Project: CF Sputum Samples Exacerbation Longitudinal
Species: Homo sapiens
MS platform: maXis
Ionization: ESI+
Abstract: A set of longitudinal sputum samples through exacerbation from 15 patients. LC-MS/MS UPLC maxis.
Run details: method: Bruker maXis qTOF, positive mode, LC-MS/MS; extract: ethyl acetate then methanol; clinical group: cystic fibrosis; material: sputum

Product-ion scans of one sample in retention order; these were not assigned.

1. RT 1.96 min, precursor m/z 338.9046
110.0747 92
157.0646 40
164.9532 39
214.1477 73
240.1752 100
244.9145 67
263.1781 49
269.9238 43
270.9305 42
276.1716 76
276.9004 57
288.1960 40
290.8713 39
291.9088 45
295.9336 39
304.3602 42
305.1384 43
306.8373 44
309.8567 42
312.9367 46
317.9986 47
319.7238 39

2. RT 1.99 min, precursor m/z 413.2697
157.1320 48
237.0653 52
254.9360 50
267.8703 48
292.9065 100
301.9138 52
309.9268 47
310.9165 52
314.3325 48
316.8512 97
317.8602 50
318.8509 48
325.2637 48
326.8970 47
328.9224 70
330.0639 46
337.8579 51
337.8828 49
350.8784 63
355.2173 47
361.2896 52
370.8792 69

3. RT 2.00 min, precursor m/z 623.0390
195.1041 28
226.9770 31
309.2125 27
395.9949 32
410.8444 25
413.9775 28
428.8680 41
430.3034 24
448.8118 24
471.8120 27
481.8028 29
488.3162 31
488.6505 41
495.9940 24
499.3327 27
514.7618 27
524.7482 30
535.8206 35
540.0179 51
550.1268 28
567.3631 32
623.0309 100

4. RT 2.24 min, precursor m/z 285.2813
109.0736 44
121.9892 48
127.0884 43
176.9009 50
178.9543 48
182.9378 43
197.0629 42
198.9340 73
202.9626 44
210.9560 54
213.9264 56
233.8983 46
233.9683 43
234.8830 48
238.9289 56
238.9935 48
242.9007 44
242.9184 61
250.9163 51
260.9206 43
270.9189 100
280.9426 47

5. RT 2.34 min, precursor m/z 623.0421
144.0040 40
157.1320 38
220.9607 42
269.9426 41
289.9454 46
302.1283 50
333.9514 40
339.1394 44
427.8217 41
428.3900 55
439.7301 58
455.9848 50
457.1137 48
477.9925 62
523.1993 38
530.3020 42
540.0265 100
541.0228 58
556.8223 46
558.7635 42
560.8353 38
565.7667 58

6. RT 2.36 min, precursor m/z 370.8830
110.0715 26
147.1206 29
157.0995 24
180.1116 25
198.9631 33
214.9231 28
215.1478 28
218.0211 28
224.9457 26
226.9471 27
254.8724 29
263.0679 30
265.8448 25
290.9020 26
294.9621 24
299.9073 28
304.1345 25
312.1013 26
312.2119 24
340.9597 26
342.3929 26
354.8872 100

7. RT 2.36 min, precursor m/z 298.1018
120.0778 23
121.0831 22
136.0621 100
147.1134 53
156.9624 24
164.0980 25
193.0607 23
200.1231 26
224.9188 26
227.8985 25
231.9417 23
232.9283 29
234.9892 31
237.1235 23
239.9205 27
241.9130 27
244.0629 29
261.9130 28
264.0954 22
264.9079 24
267.9159 32
270.9572 24

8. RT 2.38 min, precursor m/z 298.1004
120.9276 21
127.0211 20
136.0636 100
137.0634 42
152.9515 22
176.9411 22
182.0962 22
185.9053 23
194.9152 22
205.8964 23
206.8828 23
213.9293 22
214.9231 23
219.0361 21
228.9211 20
246.8911 22
248.9436 23
249.8959 22
265.9130 23
278.9432 29
280.8977 27
283.9245 21

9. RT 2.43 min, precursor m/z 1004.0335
516.1716 9
718.1962 6
781.4698 10
802.6864 8
837.7378 6
841.6132 9
854.6598 7
885.7211 8
943.5371 8
943.9926 100
944.1302 10
944.5339 4
945.0127 31
945.1150 13
946.0085 6
946.0513 8
947.0188 11
952.8890 6

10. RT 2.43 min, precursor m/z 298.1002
96.0830 24
97.9925 25
103.0524 26
131.0997 23
136.0626 100
137.0601 36
155.9244 30
158.9273 24
162.9417 24
175.0199 24
194.9068 33
212.9204 29
213.9274 39
222.9027 23
223.9409 27
224.8918 25
227.0310 24
233.9074 26
249.9463 23
269.9361 36
278.9106 34
290.9019 24

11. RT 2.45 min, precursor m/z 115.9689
99.3130 36
106.9618 100
115.9699 71

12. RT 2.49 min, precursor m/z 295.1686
103.0585 53
116.9320 57
119.0484 48
120.0825 57
123.0455 51
130.0899 51
162.9121 55
164.0904 51
185.9162 92
186.9259 74
194.9117 55
214.9218 60
221.9203 51
226.8961 48
230.9336 100
236.9029 52
252.9253 60
257.0663 53
260.9148 49
261.9329 54
266.9622 49
276.9090 53

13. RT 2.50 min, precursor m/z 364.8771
122.0618 49
141.1106 54
169.1149 50
171.1001 51
199.1064 54
234.9566 56
244.1664 77
250.1288 54
254.2469 49
257.9477 56
266.9492 48
288.9601 48
292.9046 51
295.0373 48
304.1206 49
304.6658 52
305.8633 74
321.8895 59
323.8780 100
338.9122 73
343.9097 57
354.6887 51

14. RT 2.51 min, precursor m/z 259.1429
110.0715 33
115.0613 31
115.9688 31
124.9757 33
134.9429 49
142.9884 35
145.9498 34
160.9887 32
170.0642 82
183.0993 37
198.9154 51
200.9296 51
200.9517 36
215.9104 35
218.9412 65
230.9319 32
235.9382 50
236.9496 68
239.1474 33
240.9389 35
244.1669 33
254.9640 100

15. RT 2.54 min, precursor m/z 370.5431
127.0839 57
169.0960 39
197.1052 36
199.1135 100
208.1557 40
232.8615 47
240.1364 66
241.9192 36
244.1644 58
254.9137 38
256.1310 39
290.9030 39
300.8980 42
303.3610 42
307.8579 47
310.1526 42
313.8797 42
323.2170 39
329.8883 67
332.1535 41
333.1917 39
354.8932 74

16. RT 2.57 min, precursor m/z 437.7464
127.0864 90
128.0932 57
137.9783 55
155.0829 100
195.1116 55
252.1357 75
312.1837 56
318.6816 65
325.6783 57
330.9178 55
338.3592 70
339.8912 63
346.8167 55
357.1028 64
358.9480 61
361.2102 60
365.3752 64
378.1530 67
380.2331 56
392.1272 64
408.1260 58
417.8772 60

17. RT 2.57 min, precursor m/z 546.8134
101.0700 20
113.0247 20
199.1110 45
215.1332 37
227.1055 100
228.1077 30
324.1573 19
328.1504 23
371.8979 23
392.9434 24
416.8404 23
432.2874 22
433.7650 93
434.2643 26
444.7020 21
453.1312 23
464.3159 22
498.2838 38
512.2859 26
526.1761 21
530.8322 21
546.8123 77

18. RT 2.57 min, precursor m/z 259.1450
92.0509 38
120.0832 47
129.1037 50
130.0642 79
132.0828 67
133.9779 35
134.9767 34
142.0643 46
159.0932 100
163.9640 55
170.0594 75
172.9670 44
173.9420 41
185.9081 55
198.9245 41
200.9309 82
209.1418 38
218.9379 93
234.9505 79
236.9507 84
242.9200 38
244.1677 37

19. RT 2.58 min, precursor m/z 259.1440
117.0784 20
129.1006 39
130.0647 29
130.0895 46
132.0823 53
133.9803 56
147.1124 42
157.0973 32
159.0940 74
161.0959 29
170.0607 100
171.0662 27
173.9657 22
174.9672 36
199.9937 30
200.9271 54
209.1302 29
229.1048 26
234.9356 35
236.9467 30
244.1717 49
254.9621 29

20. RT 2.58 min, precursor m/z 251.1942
116.9816 31
129.1021 50
130.0871 58
147.1142 45
165.9772 34
173.9237 28
181.9539 38
182.9270 34
185.9026 28
191.9437 47
194.9096 38
200.9496 61
212.9249 28
215.9514 28
216.9359 70
222.9443 29
227.0670 29
230.9279 48
232.9316 28
234.9484 100
241.0285 32
243.1705 43

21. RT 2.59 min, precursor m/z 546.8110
147.0699 40
227.1033 91
245.1648 70
330.9033 43
347.1319 49
380.1706 68
391.2055 43
403.3755 43
415.2370 46
420.8564 49
429.8164 43
433.7575 67
434.7553 52
442.9201 46
446.7987 46
463.1245 43
463.4329 44
486.8089 41
507.4998 43
521.1710 46
522.7943 52
546.8091 100

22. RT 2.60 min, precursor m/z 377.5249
110.0712 49
129.1025 100
186.1225 74
197.1061 74
199.1096 49
244.1699 61
255.0885 54
266.0980 53
269.7530 50
278.8966 53
294.9006 57
310.7086 51
315.1163 56
323.1610 49
323.6665 49
326.0232 53
330.3894 53
330.9224 70
340.1701 57
340.8605 52
364.8694 55
367.6919 54

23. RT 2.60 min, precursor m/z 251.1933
110.0987 17
111.0761 18
112.0514 22
128.0730 17
129.1040 100
154.1649 16
164.9660 17
170.0615 17
179.9220 22
180.9272 17
185.9270 16
186.9270 17
191.0363 16
191.9453 20
197.1691 26
198.8990 16
198.9247 18
200.9376 17
216.9389 44
232.9309 17
239.9331 17
248.9341 17

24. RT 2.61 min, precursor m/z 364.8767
101.0720 19
126.0919 20
129.1041 59
136.0717 19
155.0830 18
169.1012 31
199.1049 24
199.1338 18
215.9046 22
226.1597 50
227.1049 37
244.1681 100
264.1277 21
269.0670 20
282.9193 31
284.1761 20
297.1880 18
299.9011 19
322.8985 19
327.1597 24
341.1803 19
349.7211 19

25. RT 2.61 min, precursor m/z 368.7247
113.0692 10
129.1035 100
147.1110 11
181.1280 11
198.1236 15
199.1070 12
209.1338 15
226.1564 69
227.1032 22
227.1574 16
235.1566 10
244.1675 61
252.8810 11
254.1565 14
269.2081 17
287.1714 12
290.9019 10
330.1869 10
340.2060 11
340.2267 12
348.2154 14
358.2106 10

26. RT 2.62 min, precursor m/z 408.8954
126.0897 42
129.1039 100
131.0816 63
147.1118 58
159.0759 76
219.1156 41
270.8753 42
277.8739 44
313.7823 47
315.8338 43
317.0411 44
318.1719 44
331.0083 46
331.9105 42
341.2421 40
341.3972 44
348.0223 64
350.8796 42
359.2522 44
377.8783 42
388.8961 56
398.0609 51

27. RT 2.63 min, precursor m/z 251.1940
108.9988 21
129.1031 96
130.0887 27
132.1066 20
141.0270 19
143.0479 20
147.1118 25
170.1232 17
181.9888 18
197.1661 23
198.9291 27
201.9517 18
212.9226 33
212.9437 25
213.9555 17
216.9316 32
220.9359 17
221.9292 17
226.1592 28
232.9192 26
234.9402 100
235.0716 19

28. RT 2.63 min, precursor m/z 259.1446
112.0936 26
115.9699 42
120.0792 34
124.9748 28
130.0669 33
132.0810 75
142.0666 23
147.1114 43
158.0839 26
159.0929 100
167.0831 27
170.0611 77
188.0716 33
195.0791 31
200.9285 34
216.9269 37
218.9397 35
221.9262 28
236.9486 56
252.9514 31
254.9636 41
255.9666 31

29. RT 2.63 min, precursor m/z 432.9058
110.0682 44
129.0727 38
129.0999 49
159.0764 42
171.1150 55
173.0928 100
203.1011 55
217.0908 75
234.1490 58
237.1346 46
265.1225 57
270.1847 55
312.9131 69
321.1830 45
343.3969 39
347.1841 55
353.6587 40
356.1332 46
381.7297 39
387.7100 39
388.3137 38
403.7261 40

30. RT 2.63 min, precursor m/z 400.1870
102.0552 37
110.0747 29
113.0693 38
183.1505 56
187.0822 42
197.1285 31
226.1215 30
243.1310 39
253.0972 100
259.1382 25
291.8531 25
300.9015 26
302.1144 30
303.1202 26
320.8798 27
340.1481 26
350.6559 30
369.3653 26
371.1345 26
382.1385 48
393.1620 36
394.1476 36

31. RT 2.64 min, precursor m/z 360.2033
129.1026 53
130.0863 42
141.1024 58
153.1051 21
167.0816 23
169.0983 46
171.1110 31
185.0633 24
185.0932 76
213.0853 53
216.9205 23
218.1680 22
226.1561 31
244.1668 100
284.1301 22
286.0815 21
297.1996 45
312.1297 21
315.2031 33
331.2220 23
338.9142 49
342.1883 32

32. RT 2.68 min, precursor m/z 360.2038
112.0536 21
129.1026 100
136.0726 24
141.1035 32
166.0516 21
203.1087 19
212.1073 20
213.0855 65
215.1011 34
217.0876 19
225.1308 21
226.1534 37
234.1048 22
254.1422 23
271.1195 21
282.1232 21
283.1112 21
297.0611 21
310.1125 21
314.1208 21
324.2182 20
338.9078 35

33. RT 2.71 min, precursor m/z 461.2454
111.0782 16
127.0872 100
155.0829 34
173.1269 22
203.1413 19
226.1204 16
227.1230 15
233.0559 15
243.1332 54
265.1303 16
271.1768 20
302.1663 16
303.0699 16
353.1798 23
355.7990 16
365.3486 16
388.4627 16
397.7195 16
412.7102 16
422.8553 18
440.7155 15
448.8708 17

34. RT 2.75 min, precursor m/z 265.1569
103.0575 24
110.0690 14
112.0873 14
115.0843 15
120.0823 100
121.0874 24
129.1035 13
130.0618 21
131.0496 13
139.1215 13
146.0412 15
156.1009 14
160.9090 13
166.0904 14
167.0173 15
176.0509 15
180.0407 17
188.0416 14
200.9457 15
236.0738 13
240.0346 17
252.9741 16

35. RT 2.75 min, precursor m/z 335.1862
102.0565 40
110.0729 28
120.0669 47
120.0849 24
125.0719 27
126.0945 25
129.1040 33
136.0771 23
155.0842 22
165.0598 31
168.0889 30
203.1158 21
209.1052 43
214.9213 26
230.1453 27
235.1233 29
258.8897 24
259.1061 23
263.1136 57
281.1269 100
282.1291 22
320.1393 87

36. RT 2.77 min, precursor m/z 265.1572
102.0548 23
103.0524 32
119.0484 23
120.0818 100
127.0816 20
137.0082 26
139.9985 23
176.0799 22
182.9836 22
184.0674 22
185.9053 24
186.0628 21
196.1145 22
206.1249 21
211.0572 23
212.9204 23
216.9478 22
221.9238 22
229.0687 23
239.9390 25
248.9436 23
249.9526 23

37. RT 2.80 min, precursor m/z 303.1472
112.0867 35
129.1034 76
130.0674 26
136.0764 100
161.1540 24
169.0165 27
197.1276 27
207.1921 23
211.1141 33
227.8875 22
229.1109 23
252.1758 21
262.9252 28
263.9136 30
265.7605 26
267.9159 21
268.1189 34
269.9230 34
280.1044 21
282.1132 23
295.1945 22
300.1252 24

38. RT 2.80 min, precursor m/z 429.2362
102.0548 59
118.0873 35
129.1038 42
173.0979 40
198.1302 25
199.1113 31
209.0957 35
229.1558 54
242.1535 100
253.1089 25
276.0324 26
276.1779 24
279.1393 47
299.1709 42
301.1052 34
313.1843 27
321.1436 24
370.1957 26
372.4354 27
372.9310 25
390.7136 25
395.7137 24

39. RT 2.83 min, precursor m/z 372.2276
102.0534 42
113.0713 43
120.0821 45
129.1032 100
147.1126 44
148.0636 66
158.0927 71
167.0816 46
185.1294 42
186.1233 50
189.0844 42
197.1307 59
213.1267 44
229.1199 39
238.1186 52
243.1384 41
263.1443 34
267.0988 36
274.1311 38
297.1537 48
303.1635 35
354.8868 56

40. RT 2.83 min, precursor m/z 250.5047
98.0083 20
112.0866 26
119.0484 20
120.0837 27
124.0110 19
129.1030 100
130.0905 35
133.9751 18
136.0782 20
146.9927 17
157.0946 17
163.9604 18
169.0657 17
172.9670 18
173.9305 19
178.9330 18
191.0529 18
194.9096 22
209.9571 26
210.9503 19
213.9365 17
214.9610 20

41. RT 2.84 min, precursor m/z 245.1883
97.9925 66
101.9522 100
103.0552 50
106.0683 54
120.0803 94
123.9999 49
129.1050 81
130.1058 47
139.0839 52
139.9961 51
147.0410 46
152.1207 47
157.0821 51
172.0625 56
187.1094 50
198.9621 55
209.1187 54
210.0003 61
212.1458 52
212.9233 49
213.0482 47
232.9709 71

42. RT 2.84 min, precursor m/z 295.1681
107.0462 16
110.0709 23
112.0767 15
119.0496 34
120.0840 19
125.0727 15
125.9556 16
129.1053 23
136.0762 100
137.0811 32
140.0314 15
147.1110 16
152.9512 17
161.0504 15
175.0752 18
194.0215 19
195.0820 15
198.0648 15
212.9233 16
227.1180 15
232.9314 15
278.9066 44

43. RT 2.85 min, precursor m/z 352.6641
110.0695 85
129.1019 100
130.0399 62
146.0604 66
156.0795 67
165.0555 95
183.1101 92
207.0947 88
208.1069 62
209.0992 67
212.9292 89
216.1356 85
227.1000 65
252.1062 74
275.1274 62
277.0749 62
281.0612 61
285.0663 65
305.0306 61
310.1735 64
314.1402 63
340.1481 70

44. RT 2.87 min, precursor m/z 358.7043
110.0718 98
115.0881 39
118.0864 32
120.0808 70
129.1044 100
136.0782 53
155.0806 42
157.0979 26
173.1278 28
187.1121 30
215.1392 77
226.0927 28
244.1362 40
262.1069 38
270.0702 27
271.7965 29
279.1027 27
292.0956 28
304.2047 27
305.7054 29
318.7656 31
320.9047 28

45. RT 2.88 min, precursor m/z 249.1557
98.0253 15
110.0249 27
110.0698 12
112.0726 13
113.1075 30
119.0484 11
120.0807 18
129.1035 100
130.0868 14
130.1070 36
140.9869 11
147.1158 17
156.1019 13
167.9178 14
173.9578 11
191.9378 15
195.1144 13
196.1201 12
201.1266 38
223.1246 13
240.1359 37
241.1236 15

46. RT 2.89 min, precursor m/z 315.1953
103.0585 18
110.0728 29
120.0808 100
121.1137 18
129.1038 58
136.0736 25
147.0989 17
190.0680 21
195.1125 21
197.1061 18
199.0912 19
209.1422 56
212.1052 28
219.1628 22
236.9611 19
237.1335 30
248.0731 28
263.0809 21
263.1293 25
263.9079 22
273.8940 24
309.2335 22

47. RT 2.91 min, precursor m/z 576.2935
136.0796 30
166.0926 31
169.0942 22
201.1283 20
336.2137 20
348.1686 45
376.2281 23
411.1753 21
429.3380 20
457.7199 22
466.1016 21
466.7420 21
471.2444 22
493.7522 20
520.2173 21
532.7522 24
550.4350 20
553.7880 21
561.6841 22
573.3255 25
574.7910 22
576.2947 100

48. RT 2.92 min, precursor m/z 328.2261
103.0528 54
110.0741 25
110.9922 25
120.0799 100
129.1052 71
136.0770 31
139.0853 32
166.9941 24
170.0661 27
174.0444 24
174.0943 24
178.1438 27
193.9439 29
213.0802 25
215.1362 35
229.1550 48
234.0718 24
245.9164 25
260.0905 24
261.9168 28
263.9132 35
311.0736 26

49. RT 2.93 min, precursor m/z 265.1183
110.0733 97
114.1170 63
116.9299 94
120.0810 86
121.0831 54
125.0059 63
129.1050 88
134.9433 55
150.1170 57
152.9589 100
177.0452 57
181.0297 59
185.0272 54
198.9284 60
201.9489 67
203.9193 59
209.1590 53
231.0671 60
237.9384 64
242.0554 60
249.9400 58
256.0908 53

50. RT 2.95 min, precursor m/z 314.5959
120.0824 44
129.1046 67
136.0764 52
143.0455 42
143.1154 42
156.0765 64
157.1045 40
159.0739 49
174.1232 40
203.1129 40
222.0774 42
224.1792 48
236.0788 100
237.1444 41
242.0864 42
243.0286 41
251.1150 40
276.9117 53
277.1025 46
294.9108 45
301.1294 55
303.0110 44

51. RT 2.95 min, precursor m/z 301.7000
98.0969 18
110.0697 25
120.0815 66
121.0849 22
129.1040 29
130.0874 32
136.0765 100
137.0739 25
159.0914 34
165.0560 36
173.1255 30
184.1115 38
187.1149 18
195.9139 18
197.1040 72
211.0572 19
214.1324 21
240.0192 18
250.9321 22
258.0948 18
260.1933 18
261.1161 18

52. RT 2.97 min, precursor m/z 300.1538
112.0894 20
115.0870 22
119.0477 23
120.0816 98
129.0727 20
129.1019 24
136.0517 17
136.0776 100
137.0797 26
148.0781 24
165.0563 59
182.0818 30
183.0847 22
197.1035 53
212.9018 20
214.1309 23
228.0741 26
238.9228 18
249.1037 24
253.1260 18
266.1305 19
271.9147 17

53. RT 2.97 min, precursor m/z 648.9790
203.1030 100
204.1029 25
210.1042 21
332.1499 23
353.1349 22
368.1614 21
388.6903 23
396.2246 23
419.2086 22
445.2142 36
477.8575 22
496.2757 23
510.7690 22
511.2909 25
556.2682 22
556.8052 26
568.7909 23
571.3188 21
575.8803 23
629.3541 23
646.3532 25
646.8488 23

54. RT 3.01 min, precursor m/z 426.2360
113.0728 35
118.0884 47
120.0818 98
129.1024 46
136.0757 49
168.0632 60
183.1478 34
199.1824 100
249.1257 33
256.1736 36
279.1726 34
282.1647 34
288.1082 36
293.1226 35
308.1600 35
326.0735 36
336.1298 54
339.7078 35
341.3237 34
343.6846 36
387.1498 37
390.1960 34

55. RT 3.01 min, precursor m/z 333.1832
110.0742 23
129.1017 84
136.0777 100
147.1166 36
155.0855 41
166.0618 32
169.1340 23
188.0744 27
210.1013 24
215.1449 37
216.0660 33
244.1646 27
251.1016 28
251.7493 24
265.0731 24
270.9114 25
272.1360 25
273.8840 27
278.1543 31
284.0989 26
298.1529 23
302.8967 23

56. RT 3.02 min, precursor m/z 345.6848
110.0750 60
120.0815 95
129.1032 84
130.1058 100
167.0825 56
171.0776 61
173.0927 55
181.0637 58
191.0831 58
197.0996 41
201.1221 66
221.1412 57
244.1356 48
250.1164 65
254.1073 42
255.1489 60
260.1997 46
279.1293 47
296.1288 44
308.9046 45
316.0602 43
327.1248 43

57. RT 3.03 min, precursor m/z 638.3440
129.1025 18
203.1027 17
215.1419 49
216.1393 18
228.1659 12
243.1390 19
245.1804 13
482.1349 13
501.4964 15
515.4982 13
522.2847 21
530.7834 12
531.7897 13
537.2554 13
550.7873 14
576.1430 12
584.2878 12
588.8185 13
621.2323 22
629.3342 14
630.8179 12
638.3453 100

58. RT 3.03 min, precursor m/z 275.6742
84.0799 28
110.0731 100
120.0803 62
134.9415 46
166.0655 34
176.0562 28
180.9491 60
181.1173 29
191.0969 44
207.0481 29
213.9323 40
215.0515 28
217.1094 31
222.9295 30
224.1196 29
227.1188 32
231.9282 30
234.0079 27
235.1209 78
235.1570 31
236.0766 40
250.0942 29

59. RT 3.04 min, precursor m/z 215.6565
104.0569 69
112.9211 58
119.8968 58
124.0110 57
127.0973 69
128.9894 81
129.1049 69
130.9653 66
136.9376 57
141.0483 78
143.1219 72
153.9525 65
158.9258 67
165.9593 66
170.9600 60
173.9473 60
174.9672 100
181.9929 62
186.9624 90
191.9424 58
200.0049 58
200.9487 60

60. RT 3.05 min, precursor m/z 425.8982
110.0725 35
120.0826 28
129.1045 100
133.0609 73
136.0773 31
173.1305 28
201.1230 27
203.1090 30
215.1405 40
216.1457 29
221.1046 37
228.1810 26
229.1575 90
247.1463 26
265.1232 29
266.1272 27
277.1259 33
292.1735 31
354.1758 29
382.2332 27
400.1983 30
420.2306 51
